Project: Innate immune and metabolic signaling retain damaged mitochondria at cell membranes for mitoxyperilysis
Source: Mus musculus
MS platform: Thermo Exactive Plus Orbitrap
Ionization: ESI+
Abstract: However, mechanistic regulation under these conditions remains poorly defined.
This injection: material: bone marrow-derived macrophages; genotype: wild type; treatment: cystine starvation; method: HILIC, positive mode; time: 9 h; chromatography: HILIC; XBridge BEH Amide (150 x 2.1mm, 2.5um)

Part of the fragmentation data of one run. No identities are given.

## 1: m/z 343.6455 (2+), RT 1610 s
{Peak: 57.0702 / 33, Peak: 58.0654 / 36, Peak: 70.0652 / 43, Peak: 74.0600 / 193, Peak: 85.0284 / 37, Peak: 86.0600 / 379, Peak: 98.0600 / 110, Peak: 110.0601 / 83, Peak: 139.0026 / 214, Peak: 140.0705 / 48, Peak: 157.0132 / 258, Peak: 158.0812 / 84, Peak: 176.0918 / 277, Peak: 221.1243 / 135, Peak: 246.1194 / 198, Peak: 263.1459 / 1000, Peak: 264.1501 / 167, Peak: 291.1407 / 48}

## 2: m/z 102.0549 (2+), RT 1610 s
{Peak: 55.0546 / 13, Peak: 56.0498 / 1000, Peak: 57.0702 / 134, Peak: 58.0654 / 36, Peak: 58.0735 / 143, Peak: 59.0607 / 11, Peak: 60.0446 / 151, Peak: 60.0810 / 138, Peak: 74.0236 / 12, Peak: 74.0600 / 76, Peak: 74.0964 / 28, Peak: 84.0444 / 311, Peak: 84.0808 / 34, Peak: 85.0284 / 25, Peak: 85.0648 / 22, Peak: 102.0550 / 234}

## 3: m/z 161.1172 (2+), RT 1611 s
{Peak: 57.0702 / 100, Peak: 59.0606 / 52, Peak: 60.0446 / 54, Peak: 72.0808 / 93, Peak: 87.0440 / 1000, Peak: 91.0543 / 73, Peak: 102.0552 / 60, Peak: 105.0699 / 393, Peak: 118.9676 / 79, Peak: 119.0191 / 345, Peak: 119.0857 / 216, Peak: 119.9677 / 254, Peak: 119.9712 / 62, Peak: 133.0648 / 801, Peak: 133.1013 / 258, Peak: 137.0295 / 87, Peak: 143.0858 / 59, Peak: 155.9648 / 47}

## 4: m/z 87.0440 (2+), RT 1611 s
{Peak: 53.0389 / 11, Peak: 59.0494 / 110, Peak: 59.0607 / 59, Peak: 69.0336 / 27, Peak: 70.0652 / 1000, Peak: 87.0441 / 587}

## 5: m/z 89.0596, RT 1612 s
{Peak: 58.0290 / 51, Peak: 72.0444 / 137, Peak: 72.0808 / 386, Peak: 81.0238 / 24, Peak: 89.0597 / 1000}

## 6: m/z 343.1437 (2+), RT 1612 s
{Peak: 58.0654 / 36, Peak: 70.0652 / 37, Peak: 74.0601 / 168, Peak: 85.0284 / 35, Peak: 86.0600 / 345, Peak: 98.0601 / 93, Peak: 110.0601 / 76, Peak: 139.0027 / 199, Peak: 140.0707 / 39, Peak: 157.0132 / 261, Peak: 158.0812 / 83, Peak: 176.0918 / 257, Peak: 221.1243 / 120, Peak: 246.1194 / 190, Peak: 263.1459 / 1000, Peak: 264.1502 / 47, Peak: 291.1409 / 50, Peak: 510.1980 / 37}

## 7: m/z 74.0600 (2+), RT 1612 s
{Peak: 56.0498 / 153, Peak: 57.0338 / 226, Peak: 74.0601 / 1000}

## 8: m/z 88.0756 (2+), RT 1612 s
{Peak: 53.0389 / 6, Peak: 56.0498 / 11, Peak: 60.0446 / 39, Peak: 70.0652 / 312, Peak: 71.0492 / 24, Peak: 71.0686 / 13, Peak: 72.9981 / 32, Peak: 88.0757 / 1000}

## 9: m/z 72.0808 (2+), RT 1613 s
{Peak: 55.0546 / 102, Peak: 57.0576 / 36, Peak: 72.0808 / 1000}

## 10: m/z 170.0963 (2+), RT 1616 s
{Peak: 92.0495 / 87, Peak: 93.0573 / 82, Peak: 111.0917 / 42, Peak: 124.0063 / 17, Peak: 163.9769 / 15, Peak: 170.0965 / 1000}

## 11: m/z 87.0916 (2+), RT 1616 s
{Peak: 53.0389 / 20, Peak: 58.0654 / 7, Peak: 59.0494 / 65, Peak: 59.0607 / 41, Peak: 60.0446 / 7, Peak: 69.0335 / 20, Peak: 70.0652 / 644, Peak: 87.0917 / 1000}

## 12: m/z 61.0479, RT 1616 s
{Peak: 61.0417 / 172, Peak: 61.0480 / 1000}

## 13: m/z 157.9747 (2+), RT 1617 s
{Peak: 56.9651 / 12, Peak: 57.9351 / 80, Peak: 72.0808 / 21, Peak: 72.9584 / 12, Peak: 75.9453 / 41, Peak: 93.9559 / 52, Peak: 98.9754 / 282, Peak: 116.9719 / 1000, Peak: 116.9859 / 207, Peak: 126.9675 / 20, Peak: 131.9955 / 90, Peak: 134.9587 / 104, Peak: 134.9965 / 115, Peak: 152.9693 / 400, Peak: 153.0069 / 16, Peak: 157.9747 / 18, Peak: 170.9798 / 51, Peak: 175.9853 / 49}

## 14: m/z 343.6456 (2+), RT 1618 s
{Peak: 58.0654 / 38, Peak: 70.0652 / 49, Peak: 74.0601 / 202, Peak: 85.0284 / 41, Peak: 86.0600 / 326, Peak: 98.0601 / 107, Peak: 110.0601 / 73, Peak: 139.0027 / 212, Peak: 140.0707 / 40, Peak: 157.0133 / 286, Peak: 158.0812 / 78, Peak: 176.0918 / 270, Peak: 177.0952 / 38, Peak: 221.1244 / 115, Peak: 246.1195 / 173, Peak: 263.1460 / 1000, Peak: 264.1502 / 139, Peak: 291.1404 / 48}

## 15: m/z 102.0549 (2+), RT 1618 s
{Peak: 55.0546 / 15, Peak: 56.0498 / 1000, Peak: 57.0702 / 118, Peak: 58.0654 / 33, Peak: 58.0735 / 136, Peak: 60.0447 / 136, Peak: 60.0811 / 129, Peak: 74.0601 / 68, Peak: 74.0965 / 24, Peak: 84.0444 / 260, Peak: 84.0809 / 33, Peak: 85.0284 / 30, Peak: 85.0648 / 16, Peak: 102.0550 / 214}

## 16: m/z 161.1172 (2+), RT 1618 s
{Peak: 57.0701 / 160, Peak: 59.0495 / 47, Peak: 59.0607 / 62, Peak: 72.0808 / 70, Peak: 87.0441 / 1000, Peak: 91.6217 / 171, Peak: 96.9951 / 81, Peak: 101.0085 / 49, Peak: 105.0702 / 169, Peak: 118.9675 / 72, Peak: 119.0192 / 374, Peak: 119.0855 / 184, Peak: 119.9677 / 190, Peak: 119.9713 / 51, Peak: 133.0649 / 664, Peak: 133.1013 / 247, Peak: 137.0296 / 72, Peak: 155.9649 / 76}

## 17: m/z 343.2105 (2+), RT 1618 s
{Peak: 57.0702 / 53, Peak: 58.0654 / 63, Peak: 70.0652 / 61, Peak: 74.0601 / 220, Peak: 86.0600 / 396, Peak: 98.0601 / 117, Peak: 110.0601 / 79, Peak: 139.0027 / 293, Peak: 140.0707 / 52, Peak: 157.0132 / 312, Peak: 158.0812 / 84, Peak: 176.0918 / 218, Peak: 186.0873 / 53, Peak: 204.0979 / 63, Peak: 221.1244 / 180, Peak: 246.1194 / 289, Peak: 263.1459 / 1000, Peak: 264.1501 / 52}

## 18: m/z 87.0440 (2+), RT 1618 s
{Peak: 53.0389 / 26, Peak: 58.0654 / 25, Peak: 59.0495 / 89, Peak: 59.0607 / 62, Peak: 69.0336 / 26, Peak: 70.0652 / 1000, Peak: 87.0441 / 600}

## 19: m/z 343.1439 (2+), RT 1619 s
{Peak: 57.0702 / 33, Peak: 70.0652 / 46, Peak: 74.0601 / 193, Peak: 85.0285 / 44, Peak: 86.0601 / 337, Peak: 98.0601 / 103, Peak: 110.0601 / 78, Peak: 112.0758 / 33, Peak: 139.0027 / 259, Peak: 140.0707 / 37, Peak: 157.0133 / 300, Peak: 158.0813 / 83, Peak: 176.0918 / 272, Peak: 221.1244 / 125, Peak: 246.1195 / 163, Peak: 263.1460 / 1000, Peak: 264.1502 / 46, Peak: 291.1410 / 50}

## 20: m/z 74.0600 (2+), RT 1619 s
{Peak: 56.0498 / 177, Peak: 57.0338 / 235, Peak: 74.0601 / 1000}

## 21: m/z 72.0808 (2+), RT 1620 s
{Peak: 55.0546 / 57, Peak: 57.0576 / 22, Peak: 72.0808 / 1000}

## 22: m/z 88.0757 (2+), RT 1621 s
{Peak: 53.0389 / 10, Peak: 56.0498 / 11, Peak: 60.0446 / 35, Peak: 70.0652 / 325, Peak: 71.0492 / 20, Peak: 71.0685 / 13, Peak: 72.9981 / 40, Peak: 88.0757 / 1000}

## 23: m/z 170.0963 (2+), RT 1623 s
{Peak: 92.0495 / 86, Peak: 93.0573 / 80, Peak: 111.0917 / 55, Peak: 124.0064 / 18, Peak: 145.9666 / 12, Peak: 163.9769 / 14, Peak: 170.0965 / 1000}

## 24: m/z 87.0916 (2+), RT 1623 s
{Peak: 53.0025 / 6, Peak: 53.0389 / 6, Peak: 58.0654 / 8, Peak: 59.0494 / 88, Peak: 59.0606 / 42, Peak: 60.0447 / 7, Peak: 69.0336 / 34, Peak: 70.0652 / 583, Peak: 87.0917 / 1000}

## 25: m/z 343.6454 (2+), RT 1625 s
{Peak: 58.0654 / 41, Peak: 70.0652 / 47, Peak: 74.0600 / 206, Peak: 85.0284 / 37, Peak: 86.0600 / 380, Peak: 98.0600 / 107, Peak: 110.0601 / 73, Peak: 139.0026 / 229, Peak: 140.0706 / 42, Peak: 157.0132 / 336, Peak: 158.0812 / 91, Peak: 176.0918 / 267, Peak: 204.0978 / 37, Peak: 221.1242 / 127, Peak: 246.1194 / 185, Peak: 263.1458 / 1000, Peak: 264.1500 / 144, Peak: 291.1407 / 45}

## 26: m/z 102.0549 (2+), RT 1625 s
{Peak: 55.0545 / 26, Peak: 56.0498 / 1000, Peak: 57.0702 / 130, Peak: 58.0653 / 26, Peak: 58.0735 / 172, Peak: 59.0606 / 12, Peak: 60.0446 / 186, Peak: 60.0810 / 154, Peak: 74.0236 / 11, Peak: 74.0600 / 65, Peak: 74.0964 / 23, Peak: 84.0444 / 318, Peak: 84.0808 / 52, Peak: 85.0284 / 43, Peak: 85.0648 / 13, Peak: 102.0550 / 278}

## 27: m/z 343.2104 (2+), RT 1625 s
{Peak: 57.0702 / 58, Peak: 58.0654 / 58, Peak: 70.0652 / 63, Peak: 74.0600 / 219, Peak: 85.0284 / 54, Peak: 86.0600 / 384, Peak: 98.0601 / 125, Peak: 110.0600 / 91, Peak: 139.0026 / 406, Peak: 157.0132 / 355, Peak: 158.0812 / 87, Peak: 176.0917 / 223, Peak: 186.0874 / 57, Peak: 204.0978 / 51, Peak: 221.1243 / 212, Peak: 246.1194 / 289, Peak: 263.1458 / 1000, Peak: 264.1500 / 52}

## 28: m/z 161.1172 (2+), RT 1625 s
{Peak: 57.0702 / 148, Peak: 72.0808 / 80, Peak: 87.0441 / 1000, Peak: 91.0542 / 79, Peak: 105.0699 / 237, Peak: 118.9674 / 232, Peak: 119.0191 / 457, Peak: 119.0855 / 267, Peak: 119.9675 / 285, Peak: 133.0649 / 671, Peak: 133.1012 / 247, Peak: 137.0296 / 62, Peak: 143.0357 / 45, Peak: 144.1019 / 60, Peak: 146.0728 / 48, Peak: 155.9648 / 77, Peak: 158.8737 / 45, Peak: 168.9968 / 47}

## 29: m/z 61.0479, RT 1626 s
{Peak: 61.0417 / 183, Peak: 61.0480 / 1000}

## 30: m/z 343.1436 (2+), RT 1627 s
{Peak: 57.0702 / 37, Peak: 70.0652 / 48, Peak: 74.0600 / 180, Peak: 85.0284 / 49, Peak: 86.0600 / 361, Peak: 98.0600 / 89, Peak: 110.0600 / 68, Peak: 139.0026 / 288, Peak: 140.0706 / 47, Peak: 157.0132 / 358, Peak: 158.0812 / 88, Peak: 176.0917 / 266, Peak: 221.1243 / 125, Peak: 246.1194 / 182, Peak: 263.1458 / 1000, Peak: 264.1501 / 49, Peak: 291.1407 / 46, Peak: 510.1983 / 42}
